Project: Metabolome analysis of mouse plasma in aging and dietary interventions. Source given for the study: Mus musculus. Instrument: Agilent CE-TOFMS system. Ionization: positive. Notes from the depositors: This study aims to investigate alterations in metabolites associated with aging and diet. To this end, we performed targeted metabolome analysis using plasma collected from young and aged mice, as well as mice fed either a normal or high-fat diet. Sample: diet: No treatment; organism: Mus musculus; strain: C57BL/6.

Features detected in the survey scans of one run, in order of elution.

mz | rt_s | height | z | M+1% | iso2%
65.986 | 567 | 9.0e3 | - | - | -
67.285 | 567 | 2.9e3 | - | - | -
107.073 | 568 | 3.9e3 | - | - | -
66.936 | 569 | 3.3e3 | - | - | -
55.037 | 569 | 1.2e4 | - | - | -
152.130 | 569 | 3.0e3 | - | - | -
66.160 | 571 | 1.3e4 | - | - | -
425.220 | 571 | 6.9e3 | - | - | -
66.578 | 572 | 4.8e3 | - | - | -
66.493 | 573 | 5.3e3 | - | - | -
297.245 | 573 | 2.7e3 | - | - | -
66.503 | 573 | 4.9e3 | - | - | -
66.521 | 574 | 4.9e3 | - | - | -
68.998 | 576 | 5.8e3 | - | - | -
66.974 | 576 | 3.1e3 | - | - | -
68.020 | 577 | 4.2e3 | - | - | -
297.239 | 577 | 2.9e3 | - | - | -
135.002 | 578 | 5.3e3 | - | - | -
162.990 | 578 | 4.3e3 | - | - | -
134.997 | 579 | 4.5e3 | - | - | -
165.059 | 579 | 3.6e3 | - | - | -
87.081 | 583 | 2.6e3 | - | - | -
66.822 | 585 | 3.7e3 | - | - | -
182.033 | 585 | 2.8e3 | - | - | -
66.029 | 585 | 9.1e3 | - | - | -
107.069 | 585 | 4.4e3 | - | - | -
68.017 | 587 | 3.7e3 | - | - | -
67.219 | 591 | 2.9e3 | - | - | -
93.052 | 592 | 3.1e3 | - | - | -
425.213 | 593 | 6.8e3 | - | - | -
65.860 | 594 | 1.1e4 | - | - | -
66.926 | 594 | 3.3e3 | - | - | -
64.980 | 594 | 2.7e3 | - | - | -
62.061 | 595 | 5.5e3 | - | - | -
64.016 | 595 | 3.9e3 | - | - | -
65.996 | 595 | 9.0e3 | - | - | -
68.020 | 595 | 4.1e3 | - | - | -
64.019 | 597 | 3.4e3 | - | - | -
51.106 | 599 | 2.7e3 | - | - | -
75.079 | 600 | 5.9e3 | - | - | -
425.213 | 601 | 7.0e3 | - | - | -
66.243 | 603 | 8.5e3 | - | - | -
165.059 | 604 | 3.6e3 | - | - | -
83.149 | 604 | 2.8e3 | - | - | -
66.465 | 605 | 5.7e3 | - | - | -
68.016 | 606 | 3.9e3 | - | - | -
66.493 | 607 | 5.4e3 | - | - | -
107.072 | 607 | 3.8e3 | - | - | -
66.992 | 607 | 3.4e3 | - | - | -
64.980 | 608 | 2.7e3 | - | - | -
87.081 | 608 | 2.7e3 | - | - | -
151.089 | 609 | 3.9e3 | - | - | -
66.181 | 610 | 1.3e4 | - | - | -
66.319 | 610 | 6.8e3 | - | - | -
97.171 | 610 | 4.2e3 | - | - | -
55.037 | 611 | 1.1e4 | - | - | -
66.230 | 611 | 8.5e3 | - | - | -
67.021 | 611 | 3.1e3 | - | - | -
107.073 | 613 | 4.0e3 | - | - | -
165.063 | 614 | 3.6e3 | - | - | -
116.997 | 615 | 4.4e3 | - | - | -
67.290 | 615 | 2.7e3 | - | - | -
117.092 | 616 | 9.8e3 | - | - | -
66.625 | 617 | 4.5e3 | - | - | -
175.145 | 619 | 5.3e3 | - | - | -
93.051 | 619 | 3.2e3 | - | - | -
66.286 | 621 | 7.3e3 | - | - | -
107.072 | 621 | 4.1e3 | - | - | -
66.531 | 623 | 5.1e3 | - | - | -
67.002 | 623 | 3.2e3 | - | - | -
93.049 | 625 | 3.0e3 | - | - | -
66.474 | 626 | 5.6e3 | - | - | -
297.239 | 626 | 2.9e3 | - | - | -
65.813 | 628 | 1.2e4 | - | - | -
66.024 | 629 | 9.0e3 | - | - | -
66.455 | 630 | 5.5e3 | - | - | -
66.889 | 631 | 3.3e3 | - | - | -
66.945 | 632 | 3.3e3 | - | - | -
141.111 | 633 | 3.9e3 | - | - | -
71.070 | 634 | 9.3e3 | - | - | -
116.986 | 635 | 7.1e3 | - | - | -
162.991 | 635 | 5.4e3 | - | - | -
64.017 | 635 | 3.9e3 | - | - | -
84.962 | 635 | 3.6e3 | - | - | -
134.997 | 635 | 7.6e3 | - | - | -
165.063 | 635 | 4.1e3 | - | - | -
151.095 | 635 | 3.8e3 | - | - | -
67.021 | 635 | 3.3e3 | - | - | -
66.277 | 636 | 7.4e3 | - | - | -
114.062 | 636 | 3.7e3 | - | - | -
67.026 | 636 | 3.3e3 | - | - | -
66.394 | 637 | 6.2e3 | - | - | -
68.019 | 637 | 4.0e3 | - | - | -
93.053 | 638 | 2.9e3 | - | - | -
152.130 | 639 | 3.2e3 | - | - | -
66.160 | 642 | 1.3e4 | - | - | -
66.296 | 642 | 7.3e3 | - | - | -
135.002 | 642 | 4.9e3 | - | - | -
66.704 | 643 | 4.2e3 | - | - | -
66.417 | 644 | 5.9e3 | - | - | -
121.069 | 644 | 2.8e3 | - | - | -
107.069 | 645 | 3.6e3 | - | - | -
66.747 | 645 | 3.9e3 | - | - | -
87.081 | 645 | 2.7e3 | - | - | -
147.363 | 647 | 4.7e3 | - | - | -
147.398 | 647 | 3.5e3 | - | - | -
74.135 | 647 | 2.8e3 | - | - | -
65.864 | 648 | 1.1e4 | - | - | -
84.077 | 648 | 3.3e3 | - | - | -
162.991 | 649 | 3.0e3 | - | - | -
425.220 | 650 | 6.1e3 | - | - | -
66.526 | 651 | 5.2e3 | - | - | -
67.021 | 651 | 3.2e3 | - | - | -
66.408 | 653 | 5.9e3 | - | - | -
134.997 | 653 | 4.1e3 | - | - | -
66.738 | 653 | 4.0e3 | - | - | -
64.018 | 653 | 3.6e3 | - | - | -
66.945 | 653 | 3.4e3 | - | - | -
66.160 | 654 | 1.3e4 | - | - | -
68.021 | 655 | 4.0e3 | - | - | -
165.059 | 655 | 3.3e3 | - | - | -
117.007 | 655 | 3.2e3 | - | - | -
182.033 | 655 | 2.8e3 | - | - | -
425.213 | 656 | 6.7e3 | 1 | 26 | -
55.037 | 658 | 1.1e4 | - | - | -
162.991 | 659 | 3.9e3 | - | - | -
93.052 | 659 | 3.1e3 | - | - | -
66.258 | 660 | 8.0e3 | - | - | -
66.695 | 660 | 4.4e3 | - | - | -
125.039 | 660 | 2.7e3 | - | - | -
68.020 | 661 | 4.2e3 | - | - | -
425.220 | 662 | 6.4e3 | - | - | -
93.049 | 662 | 3.3e3 | - | - | -
66.512 | 663 | 5.3e3 | - | - | -
66.813 | 664 | 3.7e3 | - | - | -
297.239 | 665 | 2.6e3 | - | - | -
66.926 | 668 | 3.4e3 | - | - | -
66.181 | 669 | 1.3e4 | - | - | -
67.209 | 669 | 3.2e3 | - | - | -
97.171 | 669 | 8.5e3 | - | - | -
83.149 | 669 | 3.0e3 | - | - | -
88.064 | 670 | 1.1e4 | - | - | -
66.211 | 671 | 8.8e3 | - | - | -
377.330 | 671 | 3.4e3 | - | - | -
66.230 | 673 | 8.2e3 | - | - | -
68.022 | 673 | 4.1e3 | - | - | -
66.992 | 673 | 3.2e3 | - | - | -
66.860 | 673 | 3.4e3 | - | - | -
162.995 | 673 | 3.2e3 | - | - | -
67.242 | 674 | 2.9e3 | - | - | -
68.018 | 675 | 4.1e3 | - | - | -
66.024 | 676 | 9.2e3 | - | - | -
107.069 | 676 | 4.0e3 | - | - | -
66.639 | 677 | 4.6e3 | - | - | -
66.196 | 677 | 1.0e4 | - | - | -
66.578 | 677 | 4.7e3 | - | - | -
65.888 | 678 | 1.1e4 | - | - | -
67.214 | 679 | 2.9e3 | - | - | -
175.122 | 679 | 2.9e3 | - | - | -
66.460 | 679 | 5.6e3 | - | - | -
107.073 | 679 | 3.6e3 | - | - | -
64.016 | 679 | 3.5e3 | - | - | -
93.049 | 680 | 3.3e3 | - | - | -
67.281 | 680 | 2.9e3 | - | - | -
425.213 | 681 | 6.5e3 | - | - | -
162.991 | 681 | 4.5e3 | - | - | -
84.962 | 681 | 2.7e3 | - | - | -
135.002 | 682 | 5.9e3 | - | - | -
165.063 | 682 | 4.3e3 | - | - | -
425.220 | 683 | 6.5e3 | - | - | -
297.239 | 683 | 2.7e3 | - | - | -
66.502 | 683 | 5.3e3 | - | - | -
64.019 | 683 | 3.5e3 | - | - | -
66.983 | 683 | 3.4e3 | - | - | -
385.291 | 685 | 2.7e3 | - | - | -
288.254 | 685 | 7.0e3 | 1 | 29 | -
425.213 | 685 | 6.5e3 | - | - | -
66.601 | 685 | 4.7e3 | - | - | -
66.752 | 685 | 3.9e3 | - | - | -
65.827 | 687 | 1.2e4 | - | - | -
83.149 | 687 | 3.1e3 | - | - | -
66.230 | 688 | 8.3e3 | - | - | -
114.067 | 689 | 8.3e3 | - | - | -
457.354 | 689 | 2.9e3 | - | - | -
64.984 | 689 | 2.6e3 | - | - | -
297.245 | 691 | 2.7e3 | - | - | -
55.037 | 691 | 1.1e4 | - | - | -
90.057 | 692 | 3.0e3 | - | - | -
66.973 | 693 | 3.3e3 | - | - | -
67.025 | 693 | 3.3e3 | - | - | -
135.002 | 695 | 4.7e3 | - | - | -
165.063 | 695 | 3.8e3 | - | - | -
116.997 | 695 | 4.5e3 | - | - | -
66.747 | 697 | 4.1e3 | - | - | -
66.024 | 697 | 8.6e3 | - | - | -
123.056 | 697 | 4.9e3 | - | - | -
67.342 | 698 | 2.7e3 | - | - | -
66.427 | 699 | 5.8e3 | - | - | -
107.073 | 700 | 4.0e3 | - | - | -
162.995 | 703 | 3.1e3 | - | - | -
151.089 | 703 | 4.5e3 | - | - | -
55.037 | 707 | 1.1e4 | - | - | -
170.094 | 709 | 7.5e3 | - | - | -
66.029 | 709 | 9.1e3 | - | - | -
134.997 | 709 | 4.4e3 | - | - | -
93.049 | 711 | 3.2e3 | - | - | -
425.213 | 713 | 7.0e3 | - | - | -
67.181 | 713 | 3.4e3 | - | - | -
83.149 | 713 | 2.9e3 | - | - | -
135.002 | 714 | 5.1e3 | - | - | -
67.200 | 715 | 3.1e3 | - | - | -
66.446 | 716 | 5.6e3 | - | - | -
165.063 | 716 | 3.9e3 | - | - | -
68.018 | 716 | 3.8e3 | - | - | -
67.285 | 716 | 2.8e3 | - | - | -
191.141 | 717 | 5.6e3 | - | - | -
66.578 | 718 | 4.8e3 | - | - | -
66.521 | 719 | 5.3e3 | - | - | -
68.021 | 719 | 4.0e3 | - | - | -
107.073 | 719 | 3.8e3 | - | - | -
116.986 | 722 | 5.0e3 | - | - | -
153.030 | 723 | 6.2e3 | - | - | -
66.207 | 724 | 9.8e3 | - | - | -
93.053 | 724 | 2.7e3 | - | - | -
66.710 | 727 | 4.1e3 | - | - | -
165.059 | 727 | 3.4e3 | - | - | -
66.286 | 728 | 7.3e3 | - | - | -
55.037 | 729 | 1.2e4 | - | - | -
66.521 | 729 | 5.2e3 | - | - | -
87.080 | 730 | 2.8e3 | - | - | -
66.596 | 731 | 4.7e3 | - | - | -
165.063 | 731 | 3.6e3 | - | - | -
197.224 | 731 | 2.7e3 | - | - | -
162.991 | 731 | 3.4e3 | - | - | -
107.072 | 734 | 3.9e3 | - | - | -
97.203 | 734 | 2.7e3 | - | - | -
134.997 | 735 | 5.1e3 | - | - | -
369.295 | 735 | 4.1e3 | - | - | -
165.059 | 735 | 3.7e3 | - | - | -
162.995 | 735 | 3.5e3 | - | - | -
66.808 | 737 | 3.9e3 | - | - | -
117.010 | 737 | 3.1e3 | - | - | -
162.990 | 739 | 3.9e3 | - | - | -
66.230 | 740 | 8.6e3 | - | - | -
135.002 | 740 | 6.2e3 | - | - | -
116.986 | 740 | 5.2e3 | - | - | -
107.073 | 742 | 4.0e3 | - | - | -
66.634 | 743 | 4.5e3 | - | - | -
457.353 | 743 | 3.3e3 | - | - | -
68.998 | 744 | 5.6e3 | - | - | -
134.996 | 744 | 4.6e3 | - | - | -
93.052 | 744 | 3.2e3 | - | - | -
68.020 | 745 | 4.3e3 | - | - | -
87.080 | 747 | 2.6e3 | - | - | -
93.092 | 747 | 5.4e3 | - | - | -
65.968 | 749 | 9.4e3 | - | - | -
66.766 | 751 | 3.8e3 | - | - | -
377.330 | 751 | 3.5e3 | - | - | -
66.399 | 751 | 6.0e3 | - | - | -
66.253 | 753 | 7.9e3 | - | - | -
116.986 | 753 | 4.2e3 | - | - | -
67.271 | 756 | 2.7e3 | - | - | -
97.172 | 758 | 7.7e3 | - | - | -
64.016 | 758 | 3.7e3 | - | - | -
67.219 | 759 | 3.0e3 | - | - | -
151.095 | 759 | 3.7e3 | - | - | -
134.997 | 760 | 6.4e3 | - | - | -
165.063 | 760 | 4.1e3 | - | - | -
64.019 | 760 | 3.5e3 | - | - | -
182.033 | 760 | 2.9e3 | - | - | -
67.228 | 760 | 2.9e3 | - | - | -
116.108 | 761 | 5.1e3 | - | - | -
66.253 | 763 | 8.0e3 | - | - | -
66.851 | 763 | 3.6e3 | - | - | -
118.119 | 763 | 2.7e3 | - | - | -
66.281 | 763 | 7.5e3 | - | - | -
425.220 | 763 | 6.7e3 | - | - | -
83.149 | 763 | 2.7e3 | - | - | -
66.469 | 764 | 5.6e3 | - | - | -
67.025 | 764 | 3.3e3 | - | - | -
93.051 | 765 | 3.3e3 | - | - | -
68.023 | 766 | 4.1e3 | - | - | -
385.291 | 766 | 2.8e3 | 1 | 26 | -
135.002 | 767 | 5.9e3 | - | - | -
162.991 | 767 | 4.9e3 | - | - | -
84.962 | 767 | 2.9e3 | - | - | -
66.230 | 768 | 8.0e3 | - | - | -
297.245 | 768 | 3.0e3 | - | - | -
146.119 | 769 | 3.0e3 | - | - | -
65.855 | 770 | 1.1e4 | - | - | -
66.286 | 770 | 7.1e3 | - | - | -
83.149 | 771 | 2.7e3 | - | - | -
267.228 | 771 | 2.8e3 | - | - | -
66.879 | 772 | 3.7e3 | - | - | -
66.813 | 773 | 3.9e3 | - | - | -
425.213 | 774 | 6.9e3 | - | - | -
66.559 | 774 | 4.8e3 | - | - | -
134.997 | 775 | 5.5e3 | - | - | -
64.016 | 775 | 4.1e3 | - | - | -
66.907 | 775 | 3.3e3 | - | - | -
66.408 | 776 | 5.8e3 | - | - | -
116.986 | 776 | 4.9e3 | - | - | -
67.233 | 779 | 3.1e3 | - | - | -
311.261 | 779 | 4.0e3 | - | - | -
116.997 | 780 | 5.0e3 | - | - | -
183.211 | 780 | 2.7e3 | - | - | -
65.986 | 781 | 9.0e3 | - | - | -
66.427 | 781 | 5.6e3 | - | - | -
107.073 | 781 | 4.0e3 | - | - | -
165.059 | 781 | 3.8e3 | - | - | -
68.020 | 782 | 4.2e3 | - | - | -
87.081 | 782 | 2.9e3 | - | - | -
151.089 | 783 | 4.2e3 | - | - | -
118.061 | 783 | 3.1e3 | - | - | -
67.181 | 783 | 3.2e3 | - | - | -
162.995 | 785 | 3.3e3 | - | - | -
117.010 | 785 | 2.9e3 | - | - | -
66.024 | 785 | 8.9e3 | - | - | -
297.239 | 785 | 2.8e3 | - | - | -
182.033 | 785 | 2.7e3 | - | - | -
107.069 | 786 | 3.8e3 | - | - | -
65.996 | 787 | 9.2e3 | - | - | -
116.986 | 787 | 4.5e3 | - | - | -
66.898 | 787 | 3.5e3 | - | - | -
151.095 | 788 | 3.8e3 | - | - | -
139.051 | 789 | 3.9e3 | - | - | -
55.037 | 789 | 1.1e4 | - | - | -
98.022 | 789 | 2.7e3 | - | - | -
210.137 | 790 | 1.1e4 | - | - | -
77.047 | 790 | 5.4e3 | - | - | -
66.324 | 791 | 6.7e3 | - | - | -
67.242 | 791 | 2.8e3 | - | - | -
83.149 | 793 | 2.8e3 | - | - | -
66.681 | 794 | 4.3e3 | - | - | -
116.996 | 795 | 5.3e3 | - | - | -
165.059 | 795 | 3.7e3 | - | - | -
66.917 | 795 | 3.4e3 | - | - | -
64.021 | 795 | 3.2e3 | - | - | -
67.271 | 795 | 2.8e3 | - | - | -
84.963 | 795 | 2.6e3 | - | - | -
165.063 | 795 | 4.0e3 | - | - | -
66.253 | 796 | 8.5e3 | - | - | -
66.484 | 796 | 5.3e3 | - | - | -
66.195 | 797 | 1.3e4 | - | - | -
66.230 | 798 | 8.2e3 | - | - | -
93.052 | 798 | 2.7e3 | - | - | -
97.171 | 800 | 4.2e3 | - | - | -
377.323 | 800 | 3.2e3 | - | - | -
66.517 | 802 | 5.2e3 | - | - | -
64.017 | 803 | 3.8e3 | - | - | -
151.045 | 803 | 9.2e3 | - | - | -
93.049 | 803 | 3.1e3 | - | - | -
135.026 | 803 | 3.0e3 | - | - | -
135.001 | 804 | 6.0e3 | - | - | -
162.991 | 804 | 5.4e3 | - | - | -
84.962 | 804 | 3.0e3 | - | - | -
66.738 | 805 | 4.1e3 | - | - | -
297.239 | 805 | 3.0e3 | 1 | 19 | -
93.052 | 805 | 2.8e3 | - | - | -
66.343 | 807 | 6.5e3 | - | - | -
385.292 | 807 | 2.7e3 | - | - | -
68.022 | 808 | 3.8e3 | - | - | -
107.069 | 808 | 3.7e3 | - | - | -
66.827 | 808 | 3.7e3 | - | - | -
66.024 | 809 | 8.6e3 | - | - | -
87.081 | 809 | 2.9e3 | - | - | -
184.093 | 811 | 2.8e3 | - | - | -
67.200 | 813 | 3.0e3 | - | - | -
116.986 | 814 | 5.1e3 | - | - | -
117.009 | 814 | 2.9e3 | - | - | -
65.991 | 815 | 9.0e3 | - | - | -
66.277 | 815 | 7.7e3 | - | - | -
311.254 | 816 | 5.5e3 | - | - | -
369.296 | 817 | 4.0e3 | - | - | -
67.323 | 817 | 2.7e3 | - | - | -
138.582 | 818 | 3.4e3 | - | - | -
68.075 | 819 | 2.7e3 | - | - | -
107.069 | 821 | 4.0e3 | - | - | -
67.219 | 821 | 3.0e3 | - | - | -
68.021 | 823 | 4.1e3 | - | - | -
67.228 | 823 | 2.8e3 | - | - | -
165.063 | 823 | 3.6e3 | - | - | -
165.059 | 826 | 3.9e3 | - | - | -
67.257 | 826 | 2.8e3 | - | - | -
65.836 | 827 | 1.2e4 | - | - | -
65.996 | 827 | 8.8e3 | - | - | -
134.997 | 827 | 6.5e3 | - | - | -
153.030 | 827 | 6.3e3 | - | - | -
116.996 | 827 | 6.1e3 | - | - | -
67.342 | 828 | 2.6e3 | - | - | -
66.230 | 829 | 9.3e3 | - | - | -
97.172 | 829 | 4.2e3 | - | - | -
107.069 | 829 | 3.7e3 | - | - | -
83.149 | 829 | 2.8e3 | - | - | -
107.073 | 831 | 3.7e3 | - | - | -
152.130 | 831 | 3.4e3 | - | - | -
93.049 | 832 | 2.7e3 | - | - | -
66.643 | 833 | 4.5e3 | - | - | -
55.037 | 833 | 1.1e4 | - | - | -
66.502 | 835 | 5.3e3 | - | - | -
